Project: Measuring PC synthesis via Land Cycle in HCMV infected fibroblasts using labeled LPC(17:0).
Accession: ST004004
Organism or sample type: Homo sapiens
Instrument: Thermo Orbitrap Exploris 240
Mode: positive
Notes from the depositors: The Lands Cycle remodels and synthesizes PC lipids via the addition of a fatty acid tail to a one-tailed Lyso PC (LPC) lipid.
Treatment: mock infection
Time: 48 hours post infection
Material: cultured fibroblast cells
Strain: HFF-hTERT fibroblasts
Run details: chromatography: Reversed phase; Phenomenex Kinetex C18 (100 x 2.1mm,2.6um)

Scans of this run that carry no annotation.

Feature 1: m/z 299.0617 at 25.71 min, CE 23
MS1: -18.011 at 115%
60.0155 [54]
112.1315 [54]
294.9078 [57]
299.0623 [100]

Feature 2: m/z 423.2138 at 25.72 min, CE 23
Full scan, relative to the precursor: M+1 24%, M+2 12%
57.9972 [9]
87.0573 [7]
98.9484 [8]
102.0191 [7]
123.1054 [8]
176.9509 [8]
297.2367 [8]
341.4242 [7]
423.2139 [100]

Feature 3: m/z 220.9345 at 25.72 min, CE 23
90.9766 [100]

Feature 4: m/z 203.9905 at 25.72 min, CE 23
136.8771 [12]
203.9905 [100]

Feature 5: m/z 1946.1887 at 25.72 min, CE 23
218.7673 [70]
306.1574 [71]
317.8610 [70]
319.3016 [69]
335.2712 [64]
398.4324 [84]
443.2502 [72]
562.6409 [80]
636.9219 [77]
685.7804 [100]
709.4377 [79]
799.1895 [75]
1679.3735 [77]

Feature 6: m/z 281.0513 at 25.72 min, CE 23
59.0717 [38]
73.0373 [36]
93.9195 [33]
149.9850 [31]
281.0506 [100]

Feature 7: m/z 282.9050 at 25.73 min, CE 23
52.4131 [77]
52.5202 [100]
59.1225 [74]
81.1958 [81]
82.1421 [80]
83.3700 [81]
87.3326 [73]
97.3305 [79]
122.1750 [78]
127.6144 [78]
141.4495 [86]
159.2817 [76]
166.0102 [88]
263.5089 [79]

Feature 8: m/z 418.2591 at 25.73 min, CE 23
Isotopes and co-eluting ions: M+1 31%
64.9783 [67]
112.8956 [70]
214.0416 [68]
306.2491 [72]
350.8911 [100]
386.9065 [80]

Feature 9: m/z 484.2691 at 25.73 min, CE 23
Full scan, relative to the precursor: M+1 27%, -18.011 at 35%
70.9026 [35]
93.8628 [26]
113.9866 [30]
230.0965 [27]
307.2484 [30]
342.4240 [29]
369.1615 [31]
370.3545 [29]
484.2748 [100]

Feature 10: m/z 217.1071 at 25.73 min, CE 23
102.0562 [21]
111.0752 [21]
147.0449 [20]
155.0699 [29]
217.1068 [100]

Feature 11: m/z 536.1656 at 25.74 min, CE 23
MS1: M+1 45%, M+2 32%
61.9703 [20]
88.1099 [19]
212.9299 [23]
213.7764 [21]
217.1389 [20]
272.1099 [24]
281.0519 [33]
299.0618 [100]
415.0366 [51]

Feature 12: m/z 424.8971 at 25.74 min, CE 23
55.9717 [73]
73.0406 [73]
91.0896 [74]
132.9013 [82]
136.9090 [78]
342.0536 [86]
393.6736 [100]

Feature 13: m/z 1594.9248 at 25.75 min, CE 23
214.7731 [85]
334.6378 [80]
457.0084 [83]
480.0436 [84]
551.4916 [81]
1295.9163 [100]

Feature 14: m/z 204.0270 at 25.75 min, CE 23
49.7794 [14]
54.5287 [15]
65.6602 [14]
70.3661 [12]
122.4124 [13]
145.3481 [13]
204.0268 [100]

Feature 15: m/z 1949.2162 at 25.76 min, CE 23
160.5937 [69]
274.7997 [72]
306.3356 [83]
357.5803 [85]
362.8166 [79]
1211.3772 [77]
1344.1316 [100]
1350.5033 [88]
1935.1550 [96]

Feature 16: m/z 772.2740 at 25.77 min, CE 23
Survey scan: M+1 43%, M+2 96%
80.9479 [100]
147.8815 [79]
215.0230 [83]
243.1184 [77]
406.9221 [74]

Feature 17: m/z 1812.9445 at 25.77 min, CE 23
166.5091 [78]
167.9753 [75]
176.4575 [75]
177.1478 [89]
215.4825 [86]
242.7589 [76]
1331.8480 [100]
1466.2025 [88]

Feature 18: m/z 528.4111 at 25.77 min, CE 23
63.8148 [100]
77.4669 [97]
122.2377 [82]
125.2664 [83]
127.6415 [99]
149.3563 [84]
352.2390 [87]

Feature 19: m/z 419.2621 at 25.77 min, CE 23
51.0412 [60]
66.9725 [61]
206.8690 [63]
218.9466 [64]
266.2986 [63]
277.9965 [66]
345.9492 [59]
350.8934 [100]

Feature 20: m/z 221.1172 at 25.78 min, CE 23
51.0069 [7]
69.9445 [5]
90.9767 [40]
117.0412 [7]
125.9262 [8]
136.8561 [6]
148.9682 [6]
202.0657 [11]
221.1173 [100]

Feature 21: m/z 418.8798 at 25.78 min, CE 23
57.9755 [83]
65.5651 [82]
65.5843 [79]
103.8059 [87]
121.3606 [100]
122.5737 [94]
123.5009 [93]
368.9184 [89]
378.9894 [92]

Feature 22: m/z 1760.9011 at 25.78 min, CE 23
156.0977 [100]
158.2045 [96]
184.3757 [94]
205.5529 [85]
234.9698 [86]
313.8128 [100]
467.9384 [92]
1234.5942 [96]
1530.7114 [94]

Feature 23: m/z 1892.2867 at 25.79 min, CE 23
154.7990 [100]
216.4436 [80]
277.6562 [89]
397.3337 [82]
718.7874 [77]
884.5449 [82]
958.3948 [97]
1018.7816 [93]

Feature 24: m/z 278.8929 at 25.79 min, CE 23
50.9860 [96]
55.0598 [83]
61.0166 [100]
63.9221 [84]
115.9731 [89]
116.1331 [85]
136.1656 [88]
143.9248 [87]
209.9835 [90]

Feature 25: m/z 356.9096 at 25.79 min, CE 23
53.1535 [84]
56.9940 [90]
86.1631 [82]
94.2125 [78]
115.0635 [100]
193.3184 [90]

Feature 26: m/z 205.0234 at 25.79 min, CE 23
69.0831 [13]
88.9782 [17]
90.1071 [10]
103.1079 [10]
128.8556 [12]
202.0658 [19]
205.0230 [100]

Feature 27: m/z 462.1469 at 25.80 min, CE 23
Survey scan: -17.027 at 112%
67.2147 [82]
77.9287 [89]
132.0271 [90]
456.2565 [100]

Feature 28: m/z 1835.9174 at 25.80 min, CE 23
162.6562 [60]
165.6215 [66]
202.0657 [100]
276.0532 [75]
284.9617 [65]
488.5545 [60]
790.2466 [63]
798.3459 [71]
1213.2009 [81]
1402.9340 [63]
1479.9773 [69]

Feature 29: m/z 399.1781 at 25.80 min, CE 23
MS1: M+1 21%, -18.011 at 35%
89.1266 [2]
93.9896 [2]
109.8900 [3]
110.0539 [2]
309.8388 [2]
355.7352 [2]
399.1777 [100]

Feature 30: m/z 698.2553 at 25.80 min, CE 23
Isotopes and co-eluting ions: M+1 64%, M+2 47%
147.8450 [57]
154.1996 [48]
166.0123 [54]
295.1027 [100]
369.1251 [64]
406.9338 [56]
432.6861 [57]
539.1937 [52]
696.7137 [52]

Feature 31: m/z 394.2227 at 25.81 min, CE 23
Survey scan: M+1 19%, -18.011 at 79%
118.0338 [95]
119.0792 [91]
136.1075 [87]
145.1684 [86]
192.2404 [89]
211.8769 [99]
218.7759 [100]
304.2761 [95]

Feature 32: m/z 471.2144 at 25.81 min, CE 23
88.0553 [16]
168.7930 [19]
218.8499 [17]
289.3374 [16]
407.9485 [17]
471.2147 [100]

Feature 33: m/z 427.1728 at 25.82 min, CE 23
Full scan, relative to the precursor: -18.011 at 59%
51.0352 [14]
61.0651 [13]
81.0418 [14]
195.9437 [16]
202.0658 [28]
285.2827 [14]
427.1723 [100]

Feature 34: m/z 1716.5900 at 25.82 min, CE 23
302.7773 [100]
406.9769 [85]
1020.7756 [95]

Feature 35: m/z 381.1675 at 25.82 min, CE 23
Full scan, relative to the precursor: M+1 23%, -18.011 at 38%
211.2648 [8]
241.8309 [8]
244.1631 [8]
259.8293 [9]
352.9319 [9]
381.1673 [100]

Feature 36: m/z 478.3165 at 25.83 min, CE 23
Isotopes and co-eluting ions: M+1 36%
59.1433 [80]
62.2079 [80]
73.4739 [89]
81.8111 [84]
85.2201 [82]
88.9781 [92]
96.6073 [100]
98.9666 [82]
165.2625 [83]
168.2548 [98]
184.6783 [92]
240.3425 [93]
278.4726 [84]

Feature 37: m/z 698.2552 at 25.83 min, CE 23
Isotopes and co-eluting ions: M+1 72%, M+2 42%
84.8716 [42]
107.9670 [48]
147.1684 [43]
167.8670 [42]
202.0655 [100]
249.1233 [40]
252.3110 [48]
403.1540 [49]

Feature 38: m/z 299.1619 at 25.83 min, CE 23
106.8804 [30]
154.9910 [30]
159.0714 [35]
225.1268 [49]
279.7544 [34]
299.1636 [100]

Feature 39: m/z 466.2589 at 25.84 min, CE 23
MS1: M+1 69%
66.8546 [90]
77.5117 [91]
83.2796 [85]
120.2445 [92]
125.4272 [90]
141.3413 [89]
165.2437 [100]
193.0493 [94]
220.6647 [99]
221.7031 [92]
346.3552 [90]
435.6226 [99]

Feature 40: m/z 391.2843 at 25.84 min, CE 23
53.0509 [90]
65.9571 [93]
83.0112 [89]
86.9411 [86]
102.0237 [84]
140.9252 [95]
142.8135 [100]
272.9726 [89]
275.2662 [96]
285.2655 [100]
304.1707 [95]
363.3240 [95]

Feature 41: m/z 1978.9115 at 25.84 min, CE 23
156.0050 [86]
163.1266 [78]
164.7242 [85]
205.8649 [77]
510.7979 [86]
526.6445 [90]
615.2068 [85]
901.9348 [84]
904.5688 [92]
1077.8878 [89]
1159.6211 [84]
1346.7104 [100]

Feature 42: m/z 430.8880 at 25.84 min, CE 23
112.9374 [35]
189.9961 [36]
361.0256 [100]
418.8468 [43]

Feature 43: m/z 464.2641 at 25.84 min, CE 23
58.9195 [76]
65.0276 [71]
80.9832 [80]
91.0572 [75]
97.8860 [100]
215.2130 [75]
391.2277 [77]

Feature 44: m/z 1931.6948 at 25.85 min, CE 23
209.1109 [75]
236.5980 [81]
414.2527 [100]
462.1361 [87]
943.0699 [75]
1008.9724 [92]
1479.2994 [84]
1706.4856 [94]

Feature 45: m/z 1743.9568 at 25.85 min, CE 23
182.8255 [53]
202.0888 [100]
243.6559 [51]
283.0963 [50]
334.9133 [53]
672.5316 [53]
730.8057 [49]
992.5027 [56]

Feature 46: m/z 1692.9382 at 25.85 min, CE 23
165.2290 [80]
174.7507 [80]
211.6368 [82]
337.9373 [95]
352.3013 [78]
379.6709 [93]
467.0540 [76]
944.6614 [92]
1000.3026 [88]
1277.2139 [100]
1494.3684 [84]

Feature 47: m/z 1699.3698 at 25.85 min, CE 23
158.5747 [80]
163.9560 [100]
183.5228 [75]
200.3415 [83]
204.3945 [86]
244.7464 [70]
260.1762 [86]
268.9967 [76]
285.6805 [95]
407.4402 [75]
455.3807 [75]
558.7485 [78]
596.1353 [76]
913.4438 [76]

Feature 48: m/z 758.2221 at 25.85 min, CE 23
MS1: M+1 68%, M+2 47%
88.9781 [5]
122.0126 [5]
149.0450 [9]
152.1637 [5]
167.0556 [8]
221.0845 [13]
225.0425 [6]
239.0956 [17]
257.1937 [5]
281.0507 [26]
299.0616 [100]
341.0164 [10]
355.0706 [40]
359.0284 [34]
410.4452 [5]
415.0370 [38]
429.0893 [57]
458.2585 [5]
503.1077 [41]
524.0934 [4]
596.9883 [5]
758.2183 [5]

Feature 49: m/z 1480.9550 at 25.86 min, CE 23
266.2755 [79]
313.9442 [98]
442.0528 [81]
510.9048 [100]
541.2833 [100]
704.9197 [99]
777.1749 [97]
796.7917 [85]
1021.5056 [92]
1132.3018 [87]

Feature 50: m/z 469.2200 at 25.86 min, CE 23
55.9337 [28]
87.0309 [32]
136.9648 [31]
210.2641 [35]
338.0054 [38]
363.8400 [35]
405.6688 [34]
469.2188 [100]

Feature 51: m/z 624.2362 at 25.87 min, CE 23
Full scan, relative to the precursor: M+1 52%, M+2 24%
129.1454 [90]
159.8593 [89]
172.0271 [83]
287.7022 [88]
313.1166 [100]
507.7178 [87]
